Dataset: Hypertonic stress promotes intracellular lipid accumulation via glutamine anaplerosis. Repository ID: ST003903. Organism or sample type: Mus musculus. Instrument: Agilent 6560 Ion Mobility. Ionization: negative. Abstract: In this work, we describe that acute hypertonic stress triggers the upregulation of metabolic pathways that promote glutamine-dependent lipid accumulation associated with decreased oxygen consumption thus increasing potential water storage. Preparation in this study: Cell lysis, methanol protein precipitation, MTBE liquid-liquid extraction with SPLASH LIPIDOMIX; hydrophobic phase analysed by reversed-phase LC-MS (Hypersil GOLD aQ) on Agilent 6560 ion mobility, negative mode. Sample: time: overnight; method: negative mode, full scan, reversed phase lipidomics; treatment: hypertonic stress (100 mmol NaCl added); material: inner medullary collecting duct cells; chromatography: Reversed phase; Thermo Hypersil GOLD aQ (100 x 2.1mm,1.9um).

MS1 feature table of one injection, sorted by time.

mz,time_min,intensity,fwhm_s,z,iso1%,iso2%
166.9939,17.26,8.5e3,14,-,-,-
375.0056,17.28,1.5e4,199,-,-,-
1345.9155,17.28,1.3e4,20,1,86,-
833.0499,17.28,1.3e4,438,-,-,-
220.9848,17.28,1.1e4,94,-,-,-
969.0611,17.28,1.1e4,446,-,-,-
1127.0745,17.28,8.5e3,4,-,-,-
1203.0811,17.28,8.2e3,13,-,-,-
244.9857,17.30,1.9e4,15,-,-,-
380.9993,17.30,1.8e4,90,-,-,-
349.0065,17.30,1.5e4,52,-,-,-
245.0016,17.30,1.4e4,14,-,-,-
777.0443,17.30,1.4e4,500,-,-,-
305.0061,17.30,1.3e4,8,-,-,-
845.8551,17.30,7.8e3,10,-,-,-
1185.0789,17.30,7.7e3,37,-,-,-
266.9994,17.31,1.1e4,12,-,-,-
994.9360,17.31,9.6e3,44,-,-,-
210.9999,17.31,9.2e3,13,-,-,-
481.0091,17.33,1.7e4,103,-,-,-
873.8620,17.33,1.6e4,15,1,71,-
541.0254,17.33,1.5e4,388,-,-,-
807.0475,17.33,1.4e4,450,-,-,-
271.0044,17.33,1.1e4,9,-,-,-
661.6860,17.35,1.6e4,25,1,50,-
403.0120,17.35,1.6e4,132,-,-,-
647.0336,17.35,1.4e4,450,-,-,-
387.2019,17.35,8.6e3,18,-,-,-
111.0450,17.36,8.1e3,5,-,-,-
1025.8218,17.38,1.2e4,4,-,-,-
369.1922,17.38,8.8e3,8,-,-,-
1475.9944,17.40,1.0e4,14,1,95,-
257.1385,17.40,8.5e3,13,-,-,-
271.1907,17.41,1.3e4,57,-,-,-
313.2381,17.41,9.7e3,16,-,-,-
327.2531,17.41,8.4e3,6,-,-,-
1449.9763,17.43,2.1e4,35,1,93,-
215.0923,17.45,9.4e3,58,-,-,-
229.0073,17.46,8.3e3,13,-,-,-
329.1601,17.48,9.7e3,33,-,-,-
1385.9471,17.48,9.0e3,12,1,87,-
369.0030,17.51,1.7e4,21,-,-,-
675.6988,17.51,1.2e4,41,-,-,-
270.9981,17.51,1.0e4,8,-,-,-
299.1495,17.51,9.0e3,21,-,-,-
238.9949,17.51,8.0e3,19,-,-,-
271.0174,17.51,7.9e3,8,-,-,-
373.1861,17.51,7.6e3,18,-,-,-
794.9509,17.53,1.7e4,145,-,-,-
254.9881,17.53,1.5e4,13,-,-,-
353.0099,17.53,1.3e4,14,-,-,-
713.0380,17.53,1.3e4,452,-,-,-
847.0511,17.53,1.3e4,383,-,-,-
694.9584,17.53,1.2e4,106,-,-,-
241.0077,17.53,1.2e4,41,-,-,-
240.9908,17.53,9.5e3,10,-,-,-
330.9960,17.54,2.0e4,108,-,-,-
244.9909,17.54,1.9e4,10,-,-,-
848.6736,17.54,1.7e4,41,1,57,-
345.0069,17.54,1.5e4,211,-,-,-
681.0353,17.54,1.3e4,325,-,-,-
1144.9273,17.54,1.2e4,156,-,-,-
273.0149,17.54,1.2e4,18,-,-,-
266.9878,17.54,1.2e4,6,-,-,-
272.9966,17.54,1.1e4,18,-,-,-
267.0053,17.54,9.8e3,6,-,-,-
178.9946,17.54,8.0e3,8,-,-,-
661.0350,17.56,1.6e4,450,-,-,-
581.0238,17.56,1.5e4,449,-,-,-
264.9912,17.56,1.5e4,68,-,-,-
304.9960,17.56,1.3e4,12,-,-,-
571.0281,17.56,1.3e4,45,-,-,-
271.0035,17.56,1.1e4,16,-,-,-
218.9879,17.56,1.0e4,9,-,-,-
1121.0727,17.56,9.1e3,354,-,-,-
1151.0749,17.56,8.2e3,28,-,-,-
959.9354,17.56,7.7e3,6,-,-,-
625.0328,17.58,1.4e4,451,-,-,-
737.0423,17.58,1.4e4,448,-,-,-
773.0443,17.58,1.3e4,451,-,-,-
265.0088,17.58,1.0e4,28,-,-,-
630.9617,17.58,9.0e3,14,-,-,-
111.0449,17.58,8.8e3,42,-,-,-
531.0129,17.59,1.6e4,21,-,-,-
744.9547,17.59,1.5e4,144,-,-,-
285.0002,17.59,1.4e4,113,-,-,-
783.0459,17.59,1.3e4,444,-,-,-
919.0565,17.59,1.2e4,486,-,-,-
939.0590,17.59,1.1e4,452,-,-,-
1093.0700,17.59,9.1e3,393,-,-,-
1137.0735,17.59,8.9e3,79,-,-,-
1125.0749,17.59,8.6e3,374,-,-,-
1203.0830,17.59,8.4e3,27,-,-,-
329.0046,17.61,1.4e4,176,-,-,-
507.0217,17.61,1.4e4,450,-,-,-
797.0474,17.61,1.3e4,500,-,-,-
751.0432,17.61,1.3e4,451,-,-,-
781.0455,17.61,1.3e4,452,-,-,-
813.0492,17.61,1.2e4,502,-,-,-
705.0393,17.63,1.5e4,449,-,-,-
